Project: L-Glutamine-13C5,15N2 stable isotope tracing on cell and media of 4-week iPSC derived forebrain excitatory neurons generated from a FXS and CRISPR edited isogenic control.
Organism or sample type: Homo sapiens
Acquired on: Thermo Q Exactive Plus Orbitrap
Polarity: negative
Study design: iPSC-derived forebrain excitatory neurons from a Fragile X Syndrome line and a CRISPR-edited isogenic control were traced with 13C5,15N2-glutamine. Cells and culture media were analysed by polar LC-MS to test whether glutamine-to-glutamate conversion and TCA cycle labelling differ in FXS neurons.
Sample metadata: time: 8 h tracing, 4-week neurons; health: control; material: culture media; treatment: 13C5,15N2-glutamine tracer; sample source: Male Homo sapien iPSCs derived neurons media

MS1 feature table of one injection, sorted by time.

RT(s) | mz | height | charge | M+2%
331 | 138.066 | 5.2e5 | - | -
331 | 125.035 | 5.1e5 | - | -
331 | 135.055 | 5.0e5 | - | -
331 | 216.089 | 4.9e5 | - | -
331 | 116.024 | 4.8e5 | - | -
331 | 137.035 | 4.7e5 | - | -
331 | 160.051 | 4.5e5 | - | -
331 | 210.078 | 4.4e5 | - | -
331 | 184.062 | 4.4e5 | - | -
331 | 111.019 | 4.3e5 | - | -
331 | 185.083 | 4.2e5 | - | -
331 | 117.019 | 4.2e5 | - | -
331 | 96.055 | 4.1e5 | - | -
331 | 134.071 | 4.0e5 | - | -
331 | 164.046 | 4.0e5 | - | -
331 | 214.073 | 3.9e5 | - | -
331 | 201.078 | 3.9e5 | - | -
331 | 108.055 | 3.8e5 | - | -
331 | 84.008 | 3.6e5 | - | -
331 | 152.046 | 3.6e5 | - | -
331 | 165.077 | 3.4e5 | - | -
331 | 164.082 | 3.2e5 | - | -
331 | 166.061 | 3.1e5 | - | -
331 | 139.050 | 3.1e5 | - | -
331 | 133.059 | 3.0e5 | - | -
331 | 156.056 | 3.0e5 | - | -
331 | 200.057 | 2.9e5 | - | -
331 | 228.089 | 2.9e5 | - | -
331 | 119.060 | 2.8e5 | - | -
331 | 151.050 | 2.8e5 | - | -
331 | 123.019 | 2.7e5 | - | -
331 | 253.086 | 2.7e5 | - | -
331 | 204.089 | 2.6e5 | - | -
331 | 241.084 | 2.6e5 | - | -
331 | 251.071 | 2.4e5 | - | -
331 | 179.056 | 2.3e5 | - | -
331 | 177.041 | 2.1e5 | - | -
331 | 224.094 | 1.9e5 | - | -
331 | 226.073 | 1.9e5 | - | -
331 | 436.179 | 1.9e5 | - | -
331 | 230.105 | 1.8e5 | - | -
331 | 176.082 | 1.8e5 | - | -
331 | 193.065 | 1.5e5 | - | -
331 | 95.060 | 1.3e5 | - | -
331 | 232.084 | 1.3e5 | - | -
332 | 76.969 | 7.2e5 | - | -
332 | 172.062 | 6.2e5 | - | -
332 | 93.033 | 4.5e5 | - | -
332 | 158.071 | 2.1e5 | - | -
332 | 277.071 | 8.7e4 | - | -
333 | 133.040 | 3.5e5 | - | -
333 | 93.970 | 1.0e5 | - | -
334 | 237.111 | 3.4e5 | - | -
335 | 475.177 | 2.0e5 | - | -
335 | 237.210 | 4.4e5 | - | -
336 | 81.044 | 5.9e5 | - | -
338 | 74.023 | 3.8e5 | - | -
338 | 119.034 | 3.6e5 | - | -
338 | 130.090 | 2.2e5 | - | -
338 | 265.050 | 1.7e5 | - | -
339 | 213.186 | 1.2e5 | - | -
339 | 414.101 | 1.7e5 | - | -
341 | 98.023 | 6.6e5 | - | -
341 | 101.060 | 3.1e5 | - | -
341 | 427.103 | 1.2e5 | - | -
342 | 116.034 | 1.8e5 | - | -
342 | 448.180 | 1.7e5 | - | -
342 | 654.198 | 1.2e5 | 1 | -
342 | 735.273 | 1.1e5 | - | -
342 | 335.069 | 1.1e5 | - | -
343 | 757.255 | 1.3e5 | - | -
343 | 441.166 | 1.3e5 | 1 | -
344 | 429.119 | 3.7e5 | 1 | -
344 | 513.147 | 1.8e5 | 1 | -
344 | 458.201 | 1.3e5 | - | -
345 | 150.043 | 2.7e5 | - | -
345 | 154.057 | 2.1e5 | - | -
345 | 132.032 | 1.7e5 | - | -
345 | 140.071 | 9.8e4 | - | -
345 | 419.043 | 1.1e5 | 1 | -
346 | 107.024 | 6.3e5 | - | -
346 | 108.019 | 5.2e5 | - | -
346 | 137.035 | 4.5e5 | - | -
346 | 93.008 | 4.3e5 | - | -
346 | 114.018 | 3.1e5 | - | -
346 | 116.024 | 2.9e5 | - | -
346 | 146.035 | 2.8e5 | - | -
346 | 150.030 | 2.7e5 | - | -
346 | 138.030 | 2.5e5 | - | -
346 | 158.046 | 2.2e5 | - | -
346 | 133.059 | 2.2e5 | - | -
346 | 164.046 | 2.1e5 | - | -
346 | 191.093 | 1.9e5 | - | -
346 | 188.057 | 1.7e5 | - | -
346 | 225.089 | 1.7e5 | - | -
346 | 212.094 | 1.6e5 | - | -
346 | 135.067 | 1.6e5 | - | -
346 | 160.062 | 1.6e5 | - | -
346 | 132.019 | 1.5e5 | - | -
346 | 228.089 | 1.4e5 | - | -
346 | 151.062 | 1.4e5 | - | -
346 | 159.030 | 1.4e5 | - | -
346 | 200.057 | 1.3e5 | - | -
346 | 230.104 | 1.2e5 | - | -
346 | 205.073 | 1.1e5 | - | -
346 | 243.100 | 1.0e5 | - | -
346 | 162.030 | 1.0e5 | - | -
346 | 255.100 | 9.8e4 | - | -
346 | 79.029 | 9.4e4 | - | -
346 | 149.035 | 9.2e4 | - | -
347 | 226.073 | 8.6e4 | - | -
347 | 229.084 | 8.4e4 | - | -
348 | 489.035 | 2.0e5 | 1 | 16
348 | 463.164 | 9.7e4 | 1 | -
348 | 519.155 | 8.7e4 | 1 | -
348 | 299.066 | 2.1e5 | - | -
349 | 192.033 | 9.7e4 | - | -
349 | 365.038 | 1.0e5 | - | -
351 | 116.034 | 2.3e5 | - | -
351 | 106.980 | 2.1e5 | - | -
351 | 93.045 | 1.1e5 | - | -
351 | 225.064 | 1.1e5 | 1 | -
352 | 119.034 | 5.2e5 | - | -
352 | 322.069 | 1.5e5 | 1 | -
352 | 189.040 | 1.2e5 | - | -
352 | 147.048 | 1.1e5 | - | -
353 | 194.905 | 8.4e4 | - | -
356 | 416.098 | 5.6e5 | 1 | -
356 | 161.008 | 1.0e5 | - | -
359 | 136.051 | 7.7e5 | - | -
359 | 76.003 | 1.9e5 | - | -
359 | 94.003 | 1.8e5 | - | -
359 | 135.067 | 1.7e5 | - | -
359 | 178.061 | 1.6e5 | - | -
359 | 159.030 | 1.3e5 | - | -
359 | 160.062 | 1.3e5 | - | -
359 | 155.035 | 1.3e5 | - | -
359 | 104.024 | 1.3e5 | - | -
359 | 151.062 | 1.1e5 | - | -
359 | 76.987 | 1.0e5 | - | -
359 | 149.054 | 9.3e4 | - | -
359 | 242.104 | 9.2e4 | - | -
359 | 115.014 | 9.0e4 | - | -
359 | 153.030 | 8.9e4 | - | -
359 | 79.029 | 8.8e4 | - | -
361 | 80.964 | 4.7e5 | - | -
361 | 188.057 | 1.8e5 | - | -
361 | 117.020 | 1.6e5 | - | -
361 | 212.094 | 1.4e5 | - | -
361 | 132.019 | 1.2e5 | - | -
361 | 169.051 | 9.9e4 | - | -
361 | 158.035 | 8.7e4 | - | -
365 | 151.025 | 3.9e5 | - | -
367 | 75.007 | 4.7e5 | - | -
367 | 194.939 | 9.7e4 | - | -
368 | 81.044 | 6.8e5 | - | -
368 | 76.003 | 1.5e5 | - | -
368 | 255.100 | 1.0e5 | - | -
368 | 243.100 | 1.0e5 | - | -
368 | 182.046 | 9.0e4 | - | -
369 | 229.084 | 8.4e4 | - | -
370 | 294.994 | 8.6e4 | - | -
371 | 162.959 | 2.9e5 | - | -
374 | 100.984 | 1.8e5 | - | -
374 | 152.995 | 1.5e5 | - | -
375 | 174.954 | 1.3e5 | - | -
377 | 228.932 | 1.4e5 | - | -
377 | 154.086 | 8.9e4 | - | -
378 | 135.030 | 1.9e5 | - | -
378 | 255.133 | 1.8e5 | 1 | -
378 | 117.020 | 1.8e5 | - | -
378 | 148.062 | 1.3e5 | - | -
378 | 172.051 | 1.3e5 | - | -
378 | 147.030 | 1.2e5 | - | -
378 | 137.046 | 1.2e5 | - | -
378 | 128.071 | 1.1e5 | - | -
378 | 167.057 | 1.1e5 | - | -
378 | 143.035 | 1.1e5 | - | -
378 | 149.035 | 1.1e5 | - | -
378 | 104.024 | 1.0e5 | - | -
378 | 290.037 | 9.0e4 | - | -
378 | 84.019 | 8.8e4 | - | -
378 | 115.014 | 8.7e4 | - | -
378 | 132.039 | 8.6e4 | - | -
378 | 201.089 | 8.4e4 | - | -
381 | 117.068 | 2.0e5 | - | -
381 | 173.957 | 1.8e5 | - | -
381 | 80.010 | 1.0e5 | - | -
382 | 121.087 | 4.0e5 | - | -
382 | 122.966 | 1.1e5 | - | -
385 | 154.946 | 5.7e5 | - | -
385 | 282.085 | 9.7e4 | - | -
387 | 254.015 | 2.0e5 | - | -
388 | 116.927 | 1.2e5 | - | -
388 | 90.970 | 1.1e5 | - | -
390 | 317.099 | 1.3e5 | 1 | -
391 | 122.975 | 5.1e5 | - | -
391 | 140.985 | 1.2e5 | - | -
391 | 152.001 | 9.3e4 | - | -
393 | 115.058 | 2.6e5 | - | -
